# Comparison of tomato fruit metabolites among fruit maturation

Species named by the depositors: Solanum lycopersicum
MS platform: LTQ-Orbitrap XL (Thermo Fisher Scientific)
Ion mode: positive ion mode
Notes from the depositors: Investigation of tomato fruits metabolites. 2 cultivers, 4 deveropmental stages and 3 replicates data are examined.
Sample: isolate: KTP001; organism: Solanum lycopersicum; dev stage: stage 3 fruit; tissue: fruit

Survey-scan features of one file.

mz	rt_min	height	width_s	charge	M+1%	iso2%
387.201	12.21	4.1e4	14	-	-	-
578.162	12.21	3.8e4	18	-	-	-
773.214	12.30	1.6e5	12	1	38	11
199.299	12.30	6.8e4	39	-	-	-
578.278	12.30	5.0e4	22	-	-	-
578.154	12.30	3.3e4	10	-	-	-
327.109	12.32	5.8e4	23	-	-	-
578.066	12.32	3.2e4	12	-	-	-
205.143	12.35	9.5e4	12	-	-	-
384.223	12.35	7.3e4	12	1	26	-
202.123	12.35	4.4e4	14	-	-	-
578.056	12.35	3.5e4	46	-	-	-
536.197	12.38	1.7e5	12	1	20	-
264.147	12.38	1.7e5	12	2	23	-
229.143	12.38	1.5e5	21	1	11	-
336.155	12.38	1.3e5	12	2	33	-
408.223	12.38	8.9e4	23	-	-	-
578.198	12.38	3.6e4	8	-	-	-
294.191	12.38	3.4e4	156	-	-	-
367.196	12.38	3.3e4	10	-	-	-
628.245	12.38	3.3e4	8	-	-	-
327.105	12.41	5.9e4	5	-	-	-
671.304	12.41	3.2e4	7	-	-	-
596.219	12.44	6.9e4	10	1	13	-
411.113	12.44	5.9e4	19	-	-	-
484.200	12.47	3.9e4	10	-	-	-
578.045	12.50	5.4e4	7	-	-	-
327.074	12.53	5.8e4	11	-	-	-
213.149	12.53	4.3e4	48	-	-	-
578.174	12.53	4.3e4	35	-	-	-
327.070	12.55	5.2e4	11	-	-	-
201.112	12.62	1.1e5	14	-	-	-
525.218	12.62	1.0e5	13	1	20	-
363.165	12.62	9.4e4	11	-	-	-
542.244	12.62	6.0e4	9	-	-	-
188.128	12.62	5.7e4	13	-	-	-
170.118	12.62	4.8e4	13	-	-	-
675.320	12.65	3.1e5	13	1	32	-
692.346	12.65	4.4e4	13	-	-	-
503.223	12.68	1.1e5	12	1	19	-
327.081	12.68	5.4e4	11	-	-	-
199.302	12.71	7.1e4	25	-	-	-
486.197	12.71	6.2e4	11	-	-	-
578.032	12.71	4.8e4	11	-	-	-
295.102	12.71	4.5e4	12	-	-	-
578.096	12.71	3.4e4	25	-	-	-
578.041	12.73	4.6e4	11	-	-	-
285.133	12.73	3.7e4	11	-	-	-
578.246	12.73	3.5e4	18	-	-	-
577.894	12.76	3.6e4	34	-	-	-
578.082	12.76	3.5e4	22	-	-	-
199.300	12.79	6.7e4	23	-	-	-
190.060	12.79	3.4e4	197	-	-	-
540.229	12.82	4.5e4	18	-	-	-
578.110	12.82	3.9e4	14	-	-	-
578.187	12.82	3.4e4	27	-	-	-
327.083	12.88	4.9e4	31	-	-	-
548.234	12.88	3.4e4	13	-	-	-
236.178	12.88	3.3e4	34	-	-	-
147.044	12.92	1.4e5	15	1	14	-
282.097	12.92	5.3e4	15	-	-	-
179.107	12.92	3.7e4	38	-	-	-
225.112	12.95	4.0e4	16	-	-	-
172.133	12.98	9.1e4	22	-	-	-
207.102	12.98	7.1e4	11	-	-	-
207.065	12.98	3.7e4	13	-	-	-
290.196	13.01	6.5e4	167	-	-	-
327.089	13.01	5.9e4	5	-	-	-
475.211	13.01	3.6e4	15	-	-	-
577.972	13.04	4.0e4	13	-	-	-
452.249	13.07	6.3e4	11	-	-	-
577.816	13.07	3.4e4	9	-	-	-
199.304	13.10	6.1e4	23	-	-	-
693.235	13.13	8.5e4	18	1	37	-
412.218	13.13	5.9e4	11	-	-	-
264.147	13.13	5.2e4	13	-	-	-
327.100	13.16	5.2e4	56	-	-	-
506.223	13.16	4.3e4	13	-	-	-
337.187	13.19	9.5e4	9	-	-	-
416.373	13.19	3.8e4	40	-	-	-
145.050	13.22	2.6e5	107	-	-	-
279.170	13.25	5.0e4	13	-	-	-
235.176	13.25	4.5e4	16	-	-	-
474.176	13.28	2.7e5	11	1	23	-
492.186	13.28	1.2e5	13	1	36	-
432.280	13.34	5.8e4	14	-	-	-
443.297	13.34	4.8e4	11	-	-	-
102.055	13.37	3.0e5	312	-	-	-
635.266	13.37	4.2e4	11	-	-	-
199.309	13.40	5.3e4	9	-	-	-
578.195	13.40	4.0e4	16	-	-	-
153.127	13.43	8.5e4	11	-	-	-
419.191	13.43	6.9e4	11	-	-	-
437.202	13.43	6.2e4	11	-	-	-
258.170	13.46	2.5e5	20	1	14	-
321.192	13.46	2.1e5	11	1	14	-
240.159	13.46	2.0e5	16	1	12	-
420.223	13.46	2.0e5	22	1	23	-
232.191	13.46	1.2e5	9	1	17	-
459.216	13.46	3.9e4	11	-	-	-
578.009	13.46	3.4e4	22	-	-	-
199.306	13.49	7.0e4	31	-	-	-
578.217	13.49	5.2e4	16	-	-	-
578.277	13.49	4.4e4	7	-	-	-
578.145	13.55	3.9e4	16	-	-	-
197.081	13.55	3.8e4	14	-	-	-
578.153	13.61	6.7e4	11	-	-	-
327.084	13.64	6.2e4	16	-	-	-
368.155	13.67	6.5e4	14	-	-	-
339.107	13.67	3.8e4	9	-	-	-
578.254	13.70	4.6e4	33	-	-	-
578.365	13.70	3.4e4	11	-	-	-
196.091	13.73	3.8e4	58	-	-	-
199.307	13.76	7.0e4	51	-	-	-
201.008	13.76	4.4e4	38	-	-	-
578.378	13.76	3.4e4	25	-	-	-
648.271	13.79	4.8e4	13	-	-	-
578.332	13.79	4.3e4	20	-	-	-
353.166	13.85	3.9e4	11	-	-	-
158.003	13.88	2.8e5	134	-	-	-
207.065	13.88	3.5e4	13	-	-	-
127.039	13.91	2.5e5	52	-	-	-
327.080	13.91	5.0e4	11	-	-	-
578.317	13.91	3.3e4	59	-	-	-
135.117	13.94	1.4e5	13	1	11	-
153.127	13.94	9.0e4	16	-	-	-
333.191	13.94	5.4e4	11	-	-	-
315.180	13.94	4.2e4	14	-	-	-
374.145	13.97	1.6e5	13	1	19	-
225.148	13.97	1.3e5	13	-	-	-
107.086	13.97	8.7e4	11	-	-	-
473.202	13.97	5.4e4	16	1	31	-
404.228	13.97	4.3e4	11	-	-	-
350.217	13.97	3.8e4	25	-	-	-
297.170	13.97	3.3e4	13	-	-	-
387.201	14.00	2.0e5	11	1	22	-
207.138	14.00	7.4e4	13	1	24	-
492.186	14.00	5.6e4	13	-	-	-
474.176	14.00	3.9e4	9	-	-	-
578.395	14.00	3.7e4	16	-	-	-
304.175	14.03	3.7e4	22	-	-	-
502.228	14.06	6.7e4	13	-	-	-
615.241	14.09	8.0e4	11	-	-	-
335.184	14.09	6.8e4	13	2	29	-
171.102	14.09	6.5e4	191	-	-	-
422.202	14.12	2.8e5	13	1	21	-
243.123	14.12	1.9e5	14	1	14	-
207.102	14.12	7.5e4	13	-	-	-
430.255	14.12	6.1e4	14	-	-	-
190.054	14.12	3.4e4	269	-	-	-
669.361	14.12	3.2e4	13	-	-	-
225.112	14.15	1.0e5	14	1	16	-
577.883	14.15	4.2e4	11	-	-	-
578.041	14.15	3.3e4	9	-	-	-
369.118	14.18	1.0e5	13	1	24	-
556.204	14.18	5.5e4	11	-	-	-
177.055	14.18	5.1e4	14	-	-	-
327.101	14.18	4.1e4	16	-	-	-
382.029	14.24	4.8e4	72	-	-	-
204.105	14.27	1.1e5	18	-	-	-
199.310	14.27	7.0e4	68	-	-	-
327.108	14.27	6.8e4	18	-	-	-
578.211	14.27	4.8e4	13	-	-	-
578.285	14.27	4.5e4	22	-	-	-
364.197	14.30	4.4e4	13	-	-	-
682.255	14.33	3.0e5	11	1	31	6
103.095	14.33	9.7e4	1457	-	-	-
473.202	14.33	5.4e4	18	-	-	-
189.127	14.33	4.7e4	13	-	-	-
490.228	14.33	4.2e4	13	-	-	-
455.191	14.33	4.2e4	9	-	-	-
700.281	14.33	3.5e4	11	-	-	-
438.176	14.39	6.9e4	9	1	19	-
629.257	14.42	1.1e5	13	1	28	-
578.121	14.45	4.0e4	9	-	-	-
643.272	14.45	4.0e4	11	-	-	-
578.352	14.51	3.5e4	30	-	-	-
550.213	14.54	8.6e4	11	-	-	-
479.202	14.57	7.0e4	9	-	-	-
476.306	14.57	4.0e4	18	-	-	-
235.176	14.60	3.7e4	48	-	-	-
327.097	14.63	6.6e4	18	-	-	-
578.189	14.63	4.4e4	19	-	-	-
578.270	14.66	4.9e4	18	-	-	-
480.169	14.69	3.3e4	10	-	-	-
273.087	14.74	1.9e5	14	1	14	-
127.039	14.77	2.2e5	46	-	-	-
245.092	14.77	6.4e4	15	-	-	-
190.047	14.77	3.3e4	104	-	-	-
447.223	14.77	3.3e4	10	-	-	-
327.112	14.80	4.3e4	14	-	-	-
578.121	14.80	3.7e4	14	-	-	-
556.239	14.83	3.8e4	10	-	-	-
503.191	14.83	3.8e4	12	-	-	-
163.133	14.86	1.7e5	153	-	-	-
700.281	14.86	4.7e4	10	-	-	-
177.055	14.86	4.2e4	9	-	-	-
369.118	14.86	3.9e4	13	-	-	-
578.279	14.89	3.4e4	27	-	-	-
199.096	14.92	3.1e5	13	1	11	-
361.149	14.92	3.1e5	13	1	23	-
378.176	14.92	1.7e5	13	1	24	-
181.086	14.92	1.3e5	13	-	-	-
163.075	14.92	1.1e5	9	-	-	-
327.094	14.92	6.0e4	11	-	-	-
107.070	14.92	4.3e4	48	-	-	-
303.090	14.92	3.3e4	18	-	-	-
455.191	14.95	3.0e5	13	1	27	-
207.138	14.95	1.7e5	13	1	13	-
249.060	14.95	9.7e4	11	-	-	-
214.180	14.95	8.5e4	13	-	-	-
419.170	14.95	6.3e4	11	-	-	-
343.139	14.95	5.5e4	13	-	-	-
327.090	14.95	5.4e4	11	-	-	-
123.117	14.95	5.0e4	15	-	-	-
518.259	14.95	4.8e4	11	1	36	-
465.281	14.95	4.7e4	18	-	-	-
578.155	14.95	4.6e4	14	-	-	-
415.160	14.95	4.1e4	11	-	-	-
147.117	14.95	3.8e4	11	-	-	-
296.197	14.95	3.7e4	11	-	-	-
437.181	14.98	1.3e5	11	1	22	-
495.184	14.98	5.8e4	13	-	-	-
455.249	14.98	4.0e4	11	-	-	-
578.204	14.98	3.7e4	13	-	-	-
145.101	14.98	3.7e4	11	-	-	-
527.121	14.98	3.6e4	13	-	-	-
256.078	14.98	3.4e4	17	-	-	-
472.275	15.01	3.8e4	15	-	-	-
327.082	15.04	4.7e4	17	-	-	-
327.086	15.07	5.9e4	20	-	-	-
484.200	15.10	3.4e4	11	-	-	-
399.140	15.10	3.4e4	13	-	-	-
284.018	15.16	4.5e4	34	-	-	-
578.437	15.16	3.3e4	11	-	-	-
518.259	15.19	4.2e4	11	-	-	-
376.233	15.19	3.8e4	25	-	-	-
700.281	15.22	3.3e4	11	-	-	-
199.311	15.26	6.7e4	25	-	-	-
212.164	15.26	4.9e4	11	-	-	-
109.065	15.26	3.4e4	167	-	-	-
327.100	15.29	7.0e4	7	-	-	-
630.277	15.29	6.6e4	11	1	43	-
320.186	15.29	6.3e4	11	-	-	-
578.120	15.29	3.3e4	10	-	-	-
448.747	15.31	3.7e4	9	2	62	-
251.185	15.31	3.5e4	38	-	-	-
364.197	15.37	4.6e4	16	-	-	-
250.191	15.37	3.5e4	14	-	-	-
167.107	15.40	5.4e4	17	-	-	-
241.143	15.40	4.8e4	14	-	-	-
578.173	15.40	3.5e4	16	-	-	-
378.176	15.43	9.8e4	17	-	-	-
199.096	15.43	6.8e4	14	-	-	-
185.117	15.43	6.5e4	16	-	-	-
361.149	15.43	5.2e4	12	-	-	-
578.221	15.43	3.2e4	25	-	-	-
102.055	15.46	3.0e5	295	-	-	-
127.039	15.46	2.5e5	149	-	-	-
235.184	15.46	7.1e4	21	-	-	-
124.039	15.46	4.6e4	72	-	-	-
273.133	15.46	4.5e4	12	-	-	-
121.101	15.46	3.8e4	32	-	-	-
329.159	15.46	3.7e4	12	-	-	-
354.176	15.49	8.0e4	12	-	-	-
327.084	15.49	4.7e4	11	-	-	-
394.095	15.52	6.9e4	11	-	-	-
578.304	15.52	3.7e4	39	-	-	-
273.076	15.55	7.2e4	11	-	-	-
433.170	15.55	6.6e4	11	1	25	-
327.091	15.55	5.8e4	9	-	-	-
235.174	15.55	4.3e4	23	-	-	-
468.207	15.55	3.4e4	9	-	-	-
199.313	15.58	6.1e4	20	-	-	-
578.295	15.58	3.3e4	16	-	-	-
311.113	15.58	3.3e4	13	-	-	-
183.102	15.61	1.2e5	25	-	-	-
380.191	15.64	1.2e5	11	-	-	-
201.112	15.64	1.0e5	16	-	-	-
351.715	15.64	8.5e4	13	2	35	-
245.138	15.64	6.9e4	15	-	-	-
520.333	15.64	3.9e4	13	-	-	-
314.139	15.67	4.1e4	13	-	-	-
578.112	15.67	3.2e4	38	-	-	-
578.324	15.73	4.5e4	42	-	-	-
642.277	15.73	3.3e4	7	-	-	-
327.103	15.79	5.3e4	20	-	-	-
492.186	15.82	4.3e4	11	-	-	-
578.312	15.82	3.7e4	13	-	-	-
578.375	15.82	3.3e4	18	-	-	-
312.123	15.85	5.1e4	9	-	-	-
199.316	15.88	5.8e4	11	-	-	-
745.305	15.91	3.4e4	9	-	-	-
327.096	15.94	4.6e4	9	-	-	-
288.181	15.94	3.9e4	282	-	-	-
638.266	16.00	5.7e4	11	1	30	-
468.244	16.00	3.7e4	12	-	-	-
289.165	16.00	3.4e4	14	-	-	-
190.075	16.03	3.4e4	198	-	-	-
190.051	16.03	3.3e4	76	-	-	-
468.205	16.06	3.9e4	10	-	-	-
235.175	16.09	3.5e4	17	-	-	-
268.208	16.11	4.5e4	8	-	-	-
235.185	16.11	4.5e4	24	-	-	-
269.199	16.11	3.9e4	12	-	-	-
268.195	16.11	3.9e4	8	-	-	-
190.059	16.11	3.4e4	81	-	-	-
190.065	16.11	3.3e4	77	-	-	-
250.191	16.14	1.2e5	12	1	18	-
444.223	16.14	5.0e4	10	-	-	-
430.171	16.14	4.5e4	10	-	-	-
190.065	16.14	3.4e4	163	-	-	-
578.351	16.14	3.4e4	26	-	-	-
265.143	16.17	2.2e5	12	1	16	-
400.244	16.17	5.9e4	15	-	-	-
327.097	16.17	4.5e4	8	-	-	-
578.379	16.17	3.7e4	28	-	-	-
190.066	16.17	3.5e4	69	-	-	-
689.335	16.19	8.9e4	10	1	34	-
327.102	16.19	4.7e4	18	-	-	-
506.223	16.22	5.5e4	15	1	36	-
578.227	16.22	3.6e4	12	-	-	-
578.403	16.25	3.5e4	17	-	-	-
199.318	16.28	5.8e4	12	-	-	-
578.485	16.31	4.0e4	13	-	-	-
151.112	16.31	4.0e4	13	-	-	-
235.186	16.31	3.7e4	19	-	-	-
578.467	16.31	3.3e4	26	-	-	-
145.050	16.34	2.5e5	274	-	-	-
533.259	16.34	8.7e4	20	1	25	-
303.090	16.34	6.7e4	14	-	-	-
578.339	16.34	4.8e4	18	-	-	-
371.206	16.34	3.8e4	25	-	-	-
509.176	16.34	3.4e4	13	-	-	-
327.089	16.37	4.0e4	18	-	-	-
148.639	16.40	4.0e4	13	-	-	-
446.181	16.40	4.0e4	11	-	-	-
627.382	16.49	5.7e4	12	-	-	-
578.068	16.55	3.6e4	12	-	-	-
578.113	16.55	3.3e4	16	-	-	-
348.186	16.58	1.4e5	14	2	48	-
303.050	16.63	3.2e5	10	1	12	-
465.103	16.63	7.1e4	10	-	-	-
765.185	16.63	3.7e4	10	-	-	-
597.145	16.63	3.2e4	12	-	-	-
199.313	16.66	7.1e4	42	-	-	-
327.083	16.66	5.8e4	50	-	-	-
535.275	16.66	4.6e4	12	-	-	-
482.259	16.66	3.9e4	9	-	-	-
348.274	16.69	1.1e5	11	1	18	-
327.088	16.69	5.3e4	32	-	-	-
578.360	16.69	4.0e4	11	-	-	-
235.176	16.69	3.8e4	47	-	-	-
304.248	16.72	1.1e5	23	-	-	-
578.127	16.72	3.3e4	18	-	-	-
235.176	16.78	4.9e4	20	-	-	-
199.315	16.81	6.3e4	9	-	-	-
468.207	16.81	3.8e4	14	-	-	-
433.170	16.84	5.0e4	11	-	-	-
578.143	16.84	4.4e4	18	-	-	-
578.271	16.84	3.8e4	14	-	-	-
578.215	16.84	3.4e4	30	-	-	-
199.318	16.90	7.1e4	12	-	-	-
578.380	16.90	4.7e4	12	-	-	-
470.221	16.90	3.6e4	7	-	-	-
538.228	16.93	2.3e5	13	1	24	-
503.191	16.93	1.1e5	11	1	40	-
341.138	16.93	3.6e4	12	-	-	-
323.128	16.96	3.3e4	11	-	-	-
311.128	16.96	3.3e4	9	-	-	-
446.181	16.99	7.9e4	11	1	32	-
284.128	16.99	7.6e4	11	-	-	-
235.177	16.99	4.9e4	13	-	-	-
327.071	16.99	4.5e4	14	-	-	-
315.134	17.02	1.2e5	11	1	19	-
436.218	17.08	6.3e4	11	-	-	-
183.078	17.08	3.4e4	16	-	-	-
199.318	17.11	6.4e4	18	-	-	-
462.176	17.11	4.7e4	11	1	32	-
578.228	17.11	3.6e4	29	-	-	-
388.160	17.17	1.6e5	14	1	20	-
580.159	17.17	9.9e4	14	1	24	-
327.097	17.20	5.1e4	16	-	-	-
503.249	17.23	3.6e4	11	-	-	-
772.448	17.29	7.5e4	9	1	43	-
295.102	17.29	3.3e4	9	-	-	-
473.202	17.35	1.4e5	11	1	24	-
327.089	17.35	5.5e4	14	-	-	-
455.191	17.35	4.8e4	11	-	-	-
199.312	17.35	4.0e4	7	-	-	-
207.138	17.38	7.9e4	13	-	-	-
577.877	17.38	5.4e4	16	-	-	-
490.228	17.38	4.2e4	13	1	27	-
130.526	17.38	3.4e4	9	-	-	-
327.083	17.41	4.4e4	22	-	-	-
577.735	17.44	4.6e4	11	-	-	-
694.292	17.47	3.9e4	10	-	-	-
207.159	17.50	1.6e5	24	1	9	-
476.191	17.50	1.5e5	10	1	27	-
599.197	17.50	1.3e5	12	1	45	-
